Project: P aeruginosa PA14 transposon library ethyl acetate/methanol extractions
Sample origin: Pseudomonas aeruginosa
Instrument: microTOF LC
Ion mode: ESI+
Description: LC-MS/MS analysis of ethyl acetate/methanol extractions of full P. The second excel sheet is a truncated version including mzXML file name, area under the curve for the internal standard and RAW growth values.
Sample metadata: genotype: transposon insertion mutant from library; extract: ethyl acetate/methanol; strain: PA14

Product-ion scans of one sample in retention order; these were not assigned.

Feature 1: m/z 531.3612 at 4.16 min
strong (>30%): 272.200 270.185
medium (5-30%): 258.184 273.207 271.188

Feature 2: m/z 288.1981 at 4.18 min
strong (>30%): 288.195
medium (5-30%): 159.068 286.179 184.077 198.090 186.079 172.074 175.060 162.054 158.061 183.067 160.074 200.074 212.101
weak (<5%): 226.128 188.074 199.095 176.071 214.118 147.066 202.085 185.083 130.069 184.848 144.060 204.193 210.098 148.085

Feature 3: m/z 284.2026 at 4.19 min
strong (>30%): 185.081 159.067 284.203 184.076 172.077 158.059 173.079 198.091
medium (5-30%): 175.065 186.056 162.055 160.073 199.098 226.132 146.067 188.075 156.078 176.080 212.110 210.092 224.102 244.169 183.068 169.054 213.105 221.913 161.084 171.074

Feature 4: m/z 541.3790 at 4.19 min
strong (>30%): 270.186 272.202
medium (5-30%): 271.187 273.205

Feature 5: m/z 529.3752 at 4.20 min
strong (>30%): 270.186 272.202
medium (5-30%): 258.187 271.190 260.160 273.202 256.176 519.848 381.831
weak (<5%): 474.064 188.066 330.199

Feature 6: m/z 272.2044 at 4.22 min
strong (>30%): 272.202 159.069 270.186
medium (5-30%): 184.076 172.077 185.082
weak (<5%): 186.089 173.081 160.072 168.081 198.092

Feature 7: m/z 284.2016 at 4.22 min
strong (>30%): 284.203 198.093 184.076 172.074 159.068 186.058
medium (5-30%): 175.062 212.101 160.071 185.082 162.054 146.060 173.076 268.167 168.077 147.062 240.132 199.091 158.056 188.073 191.037 226.119 161.086 187.062 130.069 200.101 155.063 147.008

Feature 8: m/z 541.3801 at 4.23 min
strong (>30%): 272.200 270.185
medium (5-30%): 273.204 271.188

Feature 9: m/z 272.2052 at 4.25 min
strong (>30%): 272.202 159.069 270.186
medium (5-30%): 184.077 172.077 185.082 186.089
weak (<5%): 173.081 160.072 168.081 198.091

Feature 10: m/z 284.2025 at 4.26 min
strong (>30%): 284.201 186.055 184.077 159.066 172.076 160.074
medium (5-30%): 198.092 212.099 173.084 185.080 175.062 188.070 130.064 156.085 158.059 146.067 162.057 183.070 197.084 199.102 167.076 157.082 240.136 174.054 201.076 230.114
weak (<5%): 168.080 244.164

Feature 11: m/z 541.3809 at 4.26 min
strong (>30%): 272.201 270.186
medium (5-30%): 271.188 273.204

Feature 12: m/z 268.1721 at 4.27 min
strong (>30%): 184.076 185.083
medium (5-30%): 159.068 172.075 186.090 168.080 198.091
